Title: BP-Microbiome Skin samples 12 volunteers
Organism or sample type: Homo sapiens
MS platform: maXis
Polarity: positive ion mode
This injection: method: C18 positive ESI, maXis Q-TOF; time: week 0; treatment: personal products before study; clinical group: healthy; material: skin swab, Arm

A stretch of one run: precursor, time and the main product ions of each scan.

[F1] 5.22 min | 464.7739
strong (>30%): 171.1379 172.1391
medium (5-30%): 133.0891 173.0899 177.1107 315.1705 315.6754 337.1795 425.7608 456.2568

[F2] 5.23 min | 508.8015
strong (>30%): 171.1362
medium (5-30%): 127.1105 172.1402 177.1072 456.2742 498.4823 500.2815 501.2869 506.8113 508.8079

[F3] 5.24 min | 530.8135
strong (>30%): 111.0460 171.1375 172.1389
medium (5-30%): 89.0630 129.0589 166.0955 340.1797 374.1904 485.4092 507.5061

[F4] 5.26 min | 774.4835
strong (>30%): 111.0452 171.1353 177.1136 554.7949 767.1165 774.4823
medium (5-30%): 227.1326 263.0417 277.1975 667.7531

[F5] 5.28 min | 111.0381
strong (>30%): 96.0072 97.0286 97.9895 99.0096 100.0309 102.0391

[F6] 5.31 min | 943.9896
strong (>30%): 485.2689 943.9856
medium (5-30%): 207.1362 212.0865 330.8254 411.2741 483.2391 666.3866 733.3583 827.5267

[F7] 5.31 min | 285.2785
strong (>30%): 111.1184 115.0802 153.0928 181.1523 238.2512 240.2319 268.2601 268.3116 275.1357 285.2818

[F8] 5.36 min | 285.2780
strong (>30%): 109.1012 165.0631 170.2159 172.9736 203.1443 211.0830 215.1751 223.1532 240.2307 243.2329

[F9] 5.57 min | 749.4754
strong (>30%): 133.0840 199.1672 199.2278 327.2015 382.7177 504.3224 728.4192 740.9498 741.4707 749.4805

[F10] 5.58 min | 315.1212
strong (>30%): 149.0586
medium (5-30%): 86.0947 105.0344 115.0375 149.0840 150.0614 197.1540 224.2236 265.1768 268.2625

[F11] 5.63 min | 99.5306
strong (>30%): 77.9977 79.0176 83.0147 85.8919 88.0212 95.0541 97.0274
medium (5-30%): 80.9949 88.0443

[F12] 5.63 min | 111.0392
strong (>30%): 79.0194 99.0106 105.0164
medium (5-30%): 100.0070

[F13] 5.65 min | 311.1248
strong (>30%): 311.1259
medium (5-30%): 108.0552 118.0873 133.0895 142.9400 144.9350 227.1294 251.1788 268.2580 273.1970

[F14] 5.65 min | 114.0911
strong (>30%): 114.0909
medium (5-30%): 94.0432

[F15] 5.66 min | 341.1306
strong (>30%): 154.9294 158.0992 282.1641 341.1286
medium (5-30%): 151.0312 221.1119 289.1355 295.1874 322.3258 323.1229

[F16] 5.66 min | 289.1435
strong (>30%): 82.0269 100.0766 120.9573 269.2031 270.2184 287.2829
medium (5-30%): 87.0436

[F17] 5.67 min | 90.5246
strong (>30%): 79.0176 88.0219

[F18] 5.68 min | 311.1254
strong (>30%): 142.9375 311.1285
medium (5-30%): 180.0731 211.1295 239.1917 268.2614 269.0499 287.1180 295.2183 309.0915

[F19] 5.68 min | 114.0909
strong (>30%): 114.0912
medium (5-30%): 97.0629

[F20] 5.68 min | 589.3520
strong (>30%): 289.1426
medium (5-30%): 190.9528 199.1628 221.1416 290.1462 291.1439 306.1729 307.1729 360.1542 536.3060

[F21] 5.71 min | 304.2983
strong (>30%): 115.0759 199.1633 210.8810 211.1871 285.1708 285.2950 286.1015 302.2653 302.2998 304.2949

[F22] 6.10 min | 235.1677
strong (>30%): 109.0598 124.0807 151.9439 153.1224 156.1035 163.0898 173.1228 179.1007 195.1523 221.0943

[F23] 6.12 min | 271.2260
strong (>30%): 111.1222 115.0760 121.1027 137.1295 189.1157 189.1617 225.2192 235.1993 253.2082 271.2233

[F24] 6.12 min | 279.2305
strong (>30%): 81.0683 95.0833 109.1006 110.1024 145.0979 149.0209 149.1002 159.1183 231.1438 279.2281

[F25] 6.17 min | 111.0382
strong (>30%): 91.0313 96.0043 102.9649
medium (5-30%): 101.8544

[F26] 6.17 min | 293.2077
strong (>30%): 158.9653 251.1277 280.1508 293.2047
medium (5-30%): 90.9745 150.0239 161.0967 205.1582 229.0810 291.1878

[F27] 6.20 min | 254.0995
strong (>30%): 93.0683 112.0803 113.0928 119.0940 159.0230 172.0934 173.1281 187.9959 194.0790 195.1439

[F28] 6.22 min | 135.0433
strong (>30%): 109.0701 135.0421
medium (5-30%): 117.9556

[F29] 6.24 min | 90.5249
strong (>30%): 88.0223 90.5218

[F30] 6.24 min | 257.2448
strong (>30%): 131.9749 135.0783 163.1456 173.1568 174.0919 220.2171 236.1268 238.2301 240.1671 241.1509

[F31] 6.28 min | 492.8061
strong (>30%): 227.1988
medium (5-30%): 99.0430 133.0862 155.0711 175.0953 183.1746 228.2028 337.7201 484.2994 485.7989

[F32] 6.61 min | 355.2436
strong (>30%): 294.0784 355.2443
medium (5-30%): 90.9744 127.0903 151.0825 233.0668 296.3053 300.9084 332.3132 337.1396

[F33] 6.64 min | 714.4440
strong (>30%): 255.2318 437.2401
medium (5-30%): 123.1171 133.0876 210.1485 240.1364 293.7070 695.4768 705.4456 711.8980

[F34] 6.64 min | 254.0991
strong (>30%): 140.0680 172.0939 183.9107 226.2226 254.0978
medium (5-30%): 133.0803 143.8124 174.1077 183.0974 197.1010

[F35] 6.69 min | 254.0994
strong (>30%): 83.0872 121.1005 172.0951 173.1037 186.1063 203.9357 213.0112 213.0353 237.2188 254.0984

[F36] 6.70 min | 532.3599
strong (>30%): 89.0596 133.0877 177.1110 210.1161 221.1399 521.3704 521.8676 523.3463 523.8492 532.3578

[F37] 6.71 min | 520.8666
strong (>30%): 133.0852 149.0371 177.1120 221.1365 243.1494 265.2031 313.7468 315.7500 519.3553 520.8638

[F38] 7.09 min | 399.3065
strong (>30%): 399.3091
medium (5-30%): 89.0600 97.1040 177.1160 203.1075 206.1331 212.0922 266.9961 311.2864 356.0421

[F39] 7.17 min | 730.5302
strong (>30%): 255.2305 730.5303
medium (5-30%): 133.0883 144.0748 256.2358 678.0923 720.9437 727.9905 728.5807 728.9617

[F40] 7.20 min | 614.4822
strong (>30%): 89.0582 171.1380 283.2657 302.1373 355.2923 552.6938 597.4427 606.0420 606.3895 614.4753

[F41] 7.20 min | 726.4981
strong (>30%): 255.2310 256.2359 726.4991
medium (5-30%): 227.1983 255.2685 283.2622 294.2147 349.1885 428.2175 721.9469

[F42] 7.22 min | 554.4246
strong (>30%): 255.2308
medium (5-30%): 177.1097 256.2332 344.1730 537.3985 538.4005 554.4271
weak (<5%): 142.0962 299.1625 401.1188

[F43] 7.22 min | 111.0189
strong (>30%): 101.1214

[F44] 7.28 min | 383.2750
strong (>30%): 383.2771
medium (5-30%): 113.0653 255.1223 319.2141 323.2080 337.1178 370.0030 381.2026 381.2608 381.3252

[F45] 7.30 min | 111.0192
strong (>30%): 88.0033 88.0201 99.0135 106.0150 108.9207
medium (5-30%): 93.9160 108.9643

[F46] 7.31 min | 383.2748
strong (>30%): 383.2749
medium (5-30%): 155.8428 213.1563 240.9288 252.0422 349.0922 362.7734 363.2999 368.8034 381.3269

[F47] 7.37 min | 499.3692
strong (>30%): 89.0595 111.1155 144.0795 177.1108 384.2343 490.8508 493.3348 493.8350 497.3633 499.3707

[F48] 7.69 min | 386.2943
strong (>30%): 101.0978 117.0901 233.1846
medium (5-30%): 151.0972 175.1369 213.1011 217.1598 311.3217 346.1825 368.3300

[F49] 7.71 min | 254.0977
strong (>30%): 87.0460 172.0965 173.0984
medium (5-30%): 88.0592 151.0997 186.1141 194.0873 209.1037 222.1122 239.1407

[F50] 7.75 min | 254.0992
strong (>30%): 172.0952 254.0969
medium (5-30%): 148.9595 171.8801 180.0892 186.1128 194.0736 231.1348 231.9243 237.2159

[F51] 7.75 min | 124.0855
strong (>30%): 124.0863
medium (5-30%): 83.0619 105.0349

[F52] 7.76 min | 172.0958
strong (>30%): 79.0530 87.0455 111.1144 130.9812 148.9765 155.0993 163.0315 172.0971
medium (5-30%): 148.9983

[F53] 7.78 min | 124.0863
strong (>30%): 124.0864
medium (5-30%): 107.0554

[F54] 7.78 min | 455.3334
strong (>30%): 455.3280
medium (5-30%): 119.0876 130.0954 151.0949 225.1058 307.8277 360.0486 361.3329 379.1253 453.3177

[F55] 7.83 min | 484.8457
strong (>30%): 99.0789 115.0759 117.0941 157.1222 171.9838 206.1376 264.1752 295.1838 301.2222 414.4138

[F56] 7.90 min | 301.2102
strong (>30%): 117.0894 136.1225 174.1551 258.2536 259.2542 268.2029 276.2784 278.2610 282.8260 283.9303

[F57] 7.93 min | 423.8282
strong (>30%): 115.1104 117.0903 173.1531 175.1315
medium (5-30%): 101.0955 115.0776 174.1568 185.1301 195.1246 405.3529

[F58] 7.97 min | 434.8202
strong (>30%): 87.0456 115.1116 173.1563 185.1299 214.1544 222.0948 231.1928 232.1940 233.1674 243.1807

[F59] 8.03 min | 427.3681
strong (>30%): 427.3661
medium (5-30%): 109.0966 110.0967 133.1002 149.1308 153.0988 217.1942 243.2084 359.3067 367.3349

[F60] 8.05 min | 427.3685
strong (>30%): 110.0950 153.1039 427.3676
medium (5-30%): 135.1142 137.1379 146.0357 161.1300 367.3341 367.3598 425.2862

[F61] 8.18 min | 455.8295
strong (>30%): 81.0301 115.1119 117.0905 173.1529 175.1329 185.1338 214.1558 233.1754
medium (5-30%): 231.1953 291.2174

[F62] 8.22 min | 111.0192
strong (>30%): 98.0033 100.0105 109.0183
medium (5-30%): 75.8757

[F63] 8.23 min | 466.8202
strong (>30%): 466.8190
medium (5-30%): 102.1034 109.1075 115.1108 125.1503 214.1537 243.1700 331.1294 426.2331 455.8302

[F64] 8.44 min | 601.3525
strong (>30%): 135.0431 215.1048 216.1081 256.1086 295.0930 296.1027 471.2157
medium (5-30%): 257.1161 472.2180 473.2256

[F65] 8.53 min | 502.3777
strong (>30%): 115.1106 117.0901 173.1538 175.1319 233.1714
medium (5-30%): 174.1419 174.1594 231.1911 291.2160 500.3959

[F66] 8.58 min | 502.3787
strong (>30%): 115.1117 117.0903 173.1526 175.1326
medium (5-30%): 99.0814 101.0956 115.0737 176.1359 177.1371 233.1751

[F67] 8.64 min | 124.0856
strong (>30%): 124.0857
medium (5-30%): 105.9577

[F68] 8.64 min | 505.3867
strong (>30%): 115.1118 117.0927 118.0931 133.0856 175.1307 177.1126 233.1777 496.8780 497.3784 499.8447

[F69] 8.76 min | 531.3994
strong (>30%): 115.1113 117.0905 173.1538 175.1328
medium (5-30%): 101.0971 115.0729 117.1106 118.0915 233.1738 291.2157

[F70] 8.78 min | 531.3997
strong (>30%): 115.1116 117.0903 173.1543 175.1319 233.1745
medium (5-30%): 101.0954 115.0748 116.1145 231.1969 349.2558

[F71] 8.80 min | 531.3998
strong (>30%): 115.1120 117.0903 173.1528 175.1324 233.1739
medium (5-30%): 99.0806 101.0961 115.0764 231.1933 291.2180

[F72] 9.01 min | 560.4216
strong (>30%): 115.1113 117.0908 173.1535 175.1326
medium (5-30%): 101.0949 115.0742 166.1253 176.1359 233.1744 291.2157

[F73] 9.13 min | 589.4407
strong (>30%): 115.1108 117.0907 173.1510 175.1325 233.1732
medium (5-30%): 115.0753 157.1223 255.2283 279.2005 291.2162

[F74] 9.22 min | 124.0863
strong (>30%): 124.0858
medium (5-30%): 107.0599

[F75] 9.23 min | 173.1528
strong (>30%): 158.0995

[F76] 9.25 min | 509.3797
strong (>30%): 509.3792
medium (5-30%): 96.9181 97.1061 107.0739 140.1128 187.1167 315.1818 381.3583 449.3752
weak (<5%): 384.9811

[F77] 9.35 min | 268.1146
strong (>30%): 172.0946 186.1099 268.1136
medium (5-30%): 101.0575 132.9887 175.1323 187.1221 194.0763 201.1321 209.1066

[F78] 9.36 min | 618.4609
strong (>30%): 115.1110 117.0904 173.1517 175.1331
medium (5-30%): 101.0965 116.1168 174.1564 217.1778 231.1929 233.1740

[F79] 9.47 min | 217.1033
strong (>30%): 217.1047
medium (5-30%): 80.9467 82.9478 90.9791 158.0789 172.1033 173.1100 175.1088 176.0914 187.0869

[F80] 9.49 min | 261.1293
strong (>30%): 261.1308
medium (5-30%): 107.8756 119.0291 123.1172 158.9630 181.1419 186.1119 201.0731 218.1102 259.1391

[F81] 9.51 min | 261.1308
strong (>30%): 261.1303
medium (5-30%): 134.9988 164.0842 172.0982 186.1092 190.0898 200.0765 202.1401 220.1172 233.8965

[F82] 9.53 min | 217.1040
strong (>30%): 217.1044
medium (5-30%): 77.8891 80.9470 82.9452 90.9758 151.9441 158.0818 177.0952 178.0807 201.1351

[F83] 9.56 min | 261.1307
strong (>30%): 261.1299
medium (5-30%): 91.0524 107.0473 127.8515 186.1115 200.1244 203.0485 204.1093 204.1462 215.1611

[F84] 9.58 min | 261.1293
strong (>30%): 261.1322
medium (5-30%): 90.9765 162.0836 186.1336 187.1086 197.0204 246.0816 259.1135
weak (<5%): 249.7878

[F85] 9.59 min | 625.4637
strong (>30%): 625.4642
weak (<5%): 108.0842 115.1113 117.0882 173.1527 231.2012 289.2361 357.2513 393.8978 534.5976

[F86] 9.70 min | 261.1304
strong (>30%): 261.1297
medium (5-30%): 90.9765 136.0924 186.1108 197.8723 202.1259 203.0710 203.0908
weak (<5%): 117.8888

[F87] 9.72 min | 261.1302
strong (>30%): 261.1310
medium (5-30%): 99.0275 107.0801 111.1165 145.0238 158.9630 175.9489 232.1637

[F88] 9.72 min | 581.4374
strong (>30%): 581.4360
medium (5-30%): 117.0916 157.1012 177.1138 226.9530 298.9878 350.8628 381.8749 568.7703 579.4063

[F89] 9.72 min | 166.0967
strong (>30%): 124.0866 166.1000
medium (5-30%): 107.0575 120.0572 123.0533 125.0437 125.0815 148.0946 149.0784

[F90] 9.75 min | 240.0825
strong (>30%): 90.9776 156.9916 172.0933 180.0999 184.2075 197.0706 222.1154 240.0833
medium (5-30%): 173.1008 177.0978

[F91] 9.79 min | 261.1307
strong (>30%): 261.1294
medium (5-30%): 162.0913 175.0641 176.1442 195.0082 204.0723 217.1308 218.1162 229.8644 246.1316

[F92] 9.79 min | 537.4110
strong (>30%): 117.0916 197.1098 327.2112 537.4161
medium (5-30%): 175.0141 266.0522 267.0941 268.1185 307.1587 357.1428

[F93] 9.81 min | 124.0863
strong (>30%): 124.0856
weak (<5%): 122.0960

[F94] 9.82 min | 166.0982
strong (>30%): 124.0854 125.0823 166.0956
medium (5-30%): 82.9443 109.0787 123.0887
weak (<5%): 148.0827

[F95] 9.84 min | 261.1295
strong (>30%): 261.1314
medium (5-30%): 186.1058 191.1109 199.1329 215.1436 219.1245 233.1281

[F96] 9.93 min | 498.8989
strong (>30%): 158.9639 226.9504
medium (5-30%): 90.9735 227.9513 243.0101 320.8787 362.9253 364.8932 473.3110 474.0066

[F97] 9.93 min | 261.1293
strong (>30%): 261.1303
medium (5-30%): 123.9391 169.9776 197.0957 203.1276 213.0084 220.0197 220.1171 222.1361 234.1974

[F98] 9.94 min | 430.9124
strong (>30%): 158.9625 226.9506
medium (5-30%): 90.9782 182.0392 227.0497 228.9578 294.9349 362.9194 362.9893 429.2788

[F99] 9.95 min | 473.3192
strong (>30%): 81.0327 115.1121 173.1525 436.6553 473.3187
medium (5-30%): 185.1377 214.1559 336.9274 387.2740 445.3091

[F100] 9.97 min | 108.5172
strong (>30%): 98.0135
medium (5-30%): 79.0160 86.0045 88.0034 88.8971 90.9462 95.0098 97.0063 100.0152 107.0101

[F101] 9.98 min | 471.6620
strong (>30%): 115.1096 174.0870 203.1086 206.8077 231.0892 249.1014 281.1738 377.2507 405.2129 406.2499

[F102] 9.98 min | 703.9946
strong (>30%): 90.9803 117.0889 140.0777 290.9239 296.9975 422.8669 466.9184 504.6673 578.3638 699.9919

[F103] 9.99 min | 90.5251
strong (>30%): 79.0169 88.0234
medium (5-30%): 83.0148 87.0010 88.1209 88.9964 89.0227
weak (<5%): 82.0108

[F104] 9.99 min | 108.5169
strong (>30%): 87.0050 96.0099 97.0272 98.0139
medium (5-30%): 88.0071 89.0029 89.9615 90.9476 100.0131 106.0342

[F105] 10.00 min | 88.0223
strong (>30%): 77.4475 79.0212 86.0100 86.5030 88.0249
